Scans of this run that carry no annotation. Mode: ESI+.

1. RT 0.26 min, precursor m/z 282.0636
(182.040,38) (195.048,2) (210.038,42) (210.074,33) (211.042,8) (211.079,7) (238.071,100) (239.073,14) (240.079,4) (282.063,24)

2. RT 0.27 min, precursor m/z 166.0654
(72.906,5) (79.023,5) (84.929,52) (91.026,16) (93.041,8) (102.943,13) (103.027,100) (107.034,6) (120.055,96) (121.059,15)

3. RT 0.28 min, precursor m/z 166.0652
(77.008,6) (84.930,16) (91.026,13) (93.041,11) (103.027,86) (104.031,5) (120.055,100) (121.060,8) (132.991,6) (151.001,7)

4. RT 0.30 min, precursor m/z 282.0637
(164.949,6) (182.042,15) (194.039,7) (197.118,7) (210.038,74) (210.074,44) (211.044,13) (238.070,100) (239.074,12) (282.063,25)

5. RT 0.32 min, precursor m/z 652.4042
(147.054,15) (169.112,26) (185.146,8) (197.111,10) (213.143,11) (227.087,7) (244.114,100) (245.119,16) (310.201,15) (440.244,12)

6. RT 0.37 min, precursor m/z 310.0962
(182.040,6) (210.038,28) (210.073,22) (211.041,4) (236.058,3) (238.071,100) (239.074,14) (282.063,73) (283.067,7) (310.097,53)

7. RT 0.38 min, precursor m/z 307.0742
(124.062,40) (148.027,21) (183.987,19) (204.026,23) (210.037,31) (210.075,25) (238.070,100) (241.093,30) (282.064,54) (307.074,40)

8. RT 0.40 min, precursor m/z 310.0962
(182.041,13) (210.039,26) (210.075,21) (223.046,3) (236.052,4) (238.071,100) (239.074,19) (282.063,71) (283.067,9) (310.096,55)

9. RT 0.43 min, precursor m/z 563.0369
(155.989,20) (204.026,4) (271.020,6) (279.078,18) (293.002,100) (294.003,16) (294.999,6) (326.977,6) (344.990,12) (363.003,18)

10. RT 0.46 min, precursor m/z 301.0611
(107.059,10) (133.078,7) (145.039,14) (145.079,7) (155.988,6) (173.076,7) (175.090,11) (249.990,6) (272.937,7) (301.061,100)

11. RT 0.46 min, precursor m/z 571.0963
(155.986,2) (279.078,10) (293.001,13) (298.051,2) (301.061,100) (302.064,17) (303.066,4) (323.047,3) (362.998,3) (371.064,3)

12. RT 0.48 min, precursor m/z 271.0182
(65.006,4) (80.017,3) (92.021,72) (108.017,100) (109.021,7) (110.034,4) (116.001,14) (155.989,70) (156.992,6) (177.955,4)

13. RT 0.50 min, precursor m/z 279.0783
(92.021,33) (108.017,59) (122.045,10) (124.062,100) (125.064,6) (155.989,44) (186.013,27) (204.025,55) (213.096,21) (279.079,9)

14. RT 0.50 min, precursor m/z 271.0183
(65.004,4) (78.004,3) (84.930,6) (92.020,47) (108.017,100) (109.020,6) (110.032,4) (115.999,6) (155.989,76) (156.995,6)

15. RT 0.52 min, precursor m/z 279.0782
(92.020,33) (108.017,59) (109.021,6) (122.046,5) (124.062,100) (155.989,43) (186.014,30) (204.025,58) (213.096,23) (279.079,12)

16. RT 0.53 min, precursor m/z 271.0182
(92.020,53) (93.023,6) (108.017,100) (110.031,6) (116.001,17) (155.990,100) (156.927,6) (156.990,6) (176.915,6) (194.942,5)

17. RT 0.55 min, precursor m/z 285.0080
(65.006,3) (92.021,52) (93.024,3) (108.017,100) (109.021,5) (110.033,5) (129.992,11) (131.990,2) (155.989,86) (156.992,5)

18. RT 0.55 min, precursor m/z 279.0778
(92.021,41) (108.018,84) (122.045,17) (124.062,100) (125.061,9) (155.990,60) (186.013,53) (204.026,81) (213.095,34) (279.080,18)

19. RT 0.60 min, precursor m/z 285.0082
(65.006,3) (92.021,55) (93.025,4) (108.017,100) (109.021,6) (110.033,6) (129.992,12) (131.990,4) (155.989,74) (156.992,4)

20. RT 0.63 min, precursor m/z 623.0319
(393.964,20) (413.972,12) (415.966,13) (455.982,16) (475.990,19) (477.985,30) (540.004,78) (541.006,11) (558.015,26) (623.032,100)

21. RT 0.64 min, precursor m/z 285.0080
(65.007,4) (80.017,3) (92.020,57) (108.017,100) (109.021,8) (110.033,8) (129.993,16) (131.989,3) (155.990,97) (156.991,4)

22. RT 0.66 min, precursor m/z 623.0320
(331.944,10) (393.963,18) (413.971,12) (415.965,12) (455.983,16) (475.990,18) (477.985,37) (540.004,85) (558.015,29) (623.032,100)

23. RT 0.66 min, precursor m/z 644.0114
(304.898,5) (318.997,5) (370.832,5) (473.741,5) (477.929,5) (538.792,6) (602.022,37) (603.022,7) (644.013,100)

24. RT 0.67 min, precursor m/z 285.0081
(92.021,70) (108.017,100) (109.021,7) (110.032,7) (129.994,13) (130.977,12) (148.992,6) (155.989,79) (156.990,5) (167.001,8)

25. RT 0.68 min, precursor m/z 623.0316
(393.963,21) (413.969,13) (415.966,12) (455.981,16) (475.990,20) (477.985,31) (540.004,84) (541.005,10) (558.014,28) (623.032,100)

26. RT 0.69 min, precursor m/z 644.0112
(125.972,4) (426.968,4) (455.987,7) (517.997,5) (602.020,30) (622.025,10) (637.974,4) (644.013,100)

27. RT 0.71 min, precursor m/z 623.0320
(393.963,18) (413.970,12) (415.967,11) (455.983,17) (475.989,18) (477.986,31) (540.004,85) (541.006,10) (558.015,27) (623.032,100)

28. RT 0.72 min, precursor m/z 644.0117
(355.846,5) (460.814,4) (486.818,4) (540.002,4) (562.012,5) (602.023,33) (603.026,7) (617.978,5) (622.037,5) (644.013,100)

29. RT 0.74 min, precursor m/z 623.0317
(393.964,19) (413.971,12) (415.966,12) (455.983,16) (475.989,18) (477.985,32) (540.004,85) (541.005,9) (558.015,26) (623.032,100)

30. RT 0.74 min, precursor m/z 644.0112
(250.929,5) (327.226,5) (343.209,8) (393.960,8) (481.713,6) (517.995,5) (539.998,6) (582.007,7) (602.023,40) (644.011,100)

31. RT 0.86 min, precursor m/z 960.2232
(226.936,4) (339.182,68) (340.186,22) (341.198,34) (342.204,6) (343.211,7) (357.197,10) (622.040,4) (644.011,100) (645.018,14)

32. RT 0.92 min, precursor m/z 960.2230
(91.025,5) (339.184,74) (340.188,16) (341.200,42) (342.201,8) (357.191,11) (622.029,7) (644.011,100) (645.012,16) (646.022,7)

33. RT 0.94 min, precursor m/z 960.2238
(339.183,62) (340.189,17) (341.199,39) (342.200,7) (343.207,6) (357.194,14) (358.193,7) (622.040,6) (644.010,100) (645.020,14)

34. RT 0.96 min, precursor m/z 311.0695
(92.021,14) (108.017,32) (154.039,9) (155.046,6) (155.989,45) (156.055,100) (173.038,6) (218.006,12) (245.088,11) (311.069,20)

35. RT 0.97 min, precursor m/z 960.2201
(333.056,6) (339.184,70) (340.189,22) (341.199,38) (355.037,35) (357.190,12) (582.848,5) (644.010,100) (645.015,15)

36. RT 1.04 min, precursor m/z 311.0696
(92.020,18) (108.017,42) (154.039,12) (155.047,8) (155.989,37) (156.055,100) (173.038,10) (218.006,7) (245.088,12) (311.070,14)

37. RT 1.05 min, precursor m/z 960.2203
(158.943,3) (339.185,63) (340.189,12) (341.201,34) (343.205,4) (355.032,3) (357.191,15) (622.030,5) (644.013,100) (645.009,11)

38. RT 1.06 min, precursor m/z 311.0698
(92.020,21) (108.017,36) (154.040,9) (155.989,35) (156.055,100) (157.058,6) (173.039,8) (218.005,9) (245.087,10) (311.069,15)

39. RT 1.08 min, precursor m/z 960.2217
(339.184,55) (340.188,15) (341.202,41) (342.202,4) (343.219,5) (357.200,13) (542.979,3) (622.031,7) (644.009,100) (645.017,16)

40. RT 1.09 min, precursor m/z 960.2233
(337.170,3) (339.185,59) (340.187,17) (341.199,27) (342.201,6) (357.193,9) (622.033,3) (644.011,100) (645.019,19) (646.008,4)

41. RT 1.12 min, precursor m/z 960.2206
(339.183,47) (340.074,6) (340.186,22) (341.198,29) (342.201,12) (343.218,5) (357.194,11) (644.010,100) (645.023,17) (646.015,5)

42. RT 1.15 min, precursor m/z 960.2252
(337.162,5) (339.183,55) (340.074,7) (340.184,13) (341.197,32) (342.200,5) (357.192,15) (622.017,7) (644.009,100) (645.016,7)

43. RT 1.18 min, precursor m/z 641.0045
(325.203,14) (339.187,16) (540.006,16) (582.009,16) (602.024,100) (622.038,30) (641.005,13)

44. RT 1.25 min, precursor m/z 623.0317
(331.944,10) (393.964,17) (413.970,10) (415.966,10) (455.982,16) (475.990,18) (477.985,34) (540.004,79) (558.014,26) (623.031,100)

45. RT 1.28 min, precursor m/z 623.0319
(331.944,10) (393.963,19) (413.972,12) (415.966,11) (455.983,16) (475.990,19) (477.986,32) (540.004,89) (558.015,29) (623.032,100)

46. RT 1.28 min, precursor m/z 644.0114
(283.012,4) (327.197,5) (484.917,5) (602.022,25) (619.964,4) (622.035,11) (644.011,100)

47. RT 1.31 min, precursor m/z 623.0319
(393.964,17) (413.970,13) (415.966,11) (455.982,16) (475.990,17) (477.985,31) (540.004,84) (541.006,10) (558.014,28) (623.031,100)

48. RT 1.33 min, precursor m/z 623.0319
(331.943,10) (393.963,18) (413.971,12) (415.966,11) (455.982,15) (475.990,20) (477.985,32) (540.004,85) (558.015,28) (623.032,100)

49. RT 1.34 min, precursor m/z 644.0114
(327.174,6) (341.197,7) (480.814,6) (508.847,6) (582.013,5) (602.022,33) (603.023,5) (622.037,5) (644.012,100)

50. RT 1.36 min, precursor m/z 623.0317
(331.942,11) (393.963,18) (413.970,13) (415.966,10) (455.983,18) (475.989,19) (477.984,36) (540.003,84) (558.015,27) (623.032,100)

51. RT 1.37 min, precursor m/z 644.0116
(325.209,7) (327.220,5) (339.180,9) (484.805,4) (517.998,5) (539.993,4) (602.027,20) (603.023,5) (622.023,4) (644.011,100)

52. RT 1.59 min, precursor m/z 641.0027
(323.175,15) (327.219,16) (339.177,12) (543.019,14) (556.964,13) (600.838,18) (602.022,100) (603.013,20) (622.015,41) (641.006,18)

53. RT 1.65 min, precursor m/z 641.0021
(206.913,21) (490.812,15) (539.998,15) (549.818,15) (602.026,100) (622.031,44)

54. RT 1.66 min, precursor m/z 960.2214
(339.182,51) (339.276,4) (340.188,17) (341.197,22) (342.203,8) (357.196,12) (358.198,4) (622.028,4) (644.012,100) (645.009,16)

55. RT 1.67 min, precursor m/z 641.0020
(325.205,25) (327.218,22) (377.800,15) (502.963,14) (504.905,13) (540.009,14) (602.022,100) (603.019,27) (622.019,12)

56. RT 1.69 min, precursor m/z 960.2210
(339.183,58) (339.237,3) (340.187,15) (341.195,33) (342.202,8) (343.210,3) (357.198,3) (622.030,6) (644.015,100) (645.016,11)

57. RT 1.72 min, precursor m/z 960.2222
(336.077,4) (339.182,78) (340.186,12) (341.196,27) (342.204,6) (357.195,14) (622.028,5) (644.011,100) (645.020,12) (646.013,5)

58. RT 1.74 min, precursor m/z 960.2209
(339.184,58) (340.184,12) (341.200,24) (342.203,8) (343.211,4) (357.196,8) (358.196,3) (359.207,3) (644.010,100) (645.009,12)

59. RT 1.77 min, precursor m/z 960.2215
(287.917,3) (339.184,53) (340.188,16) (341.196,38) (342.203,11) (343.212,5) (357.195,11) (358.196,6) (644.011,100) (645.017,17)

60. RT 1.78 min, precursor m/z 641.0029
(339.185,32) (341.197,16) (470.844,16) (602.017,100) (622.031,29) (641.000,30)

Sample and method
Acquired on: maXis
Sample: run type: pooled QC; method: C18 reversed phase LC-MS/MS, maXis Q-TOF, ESI
Dataset: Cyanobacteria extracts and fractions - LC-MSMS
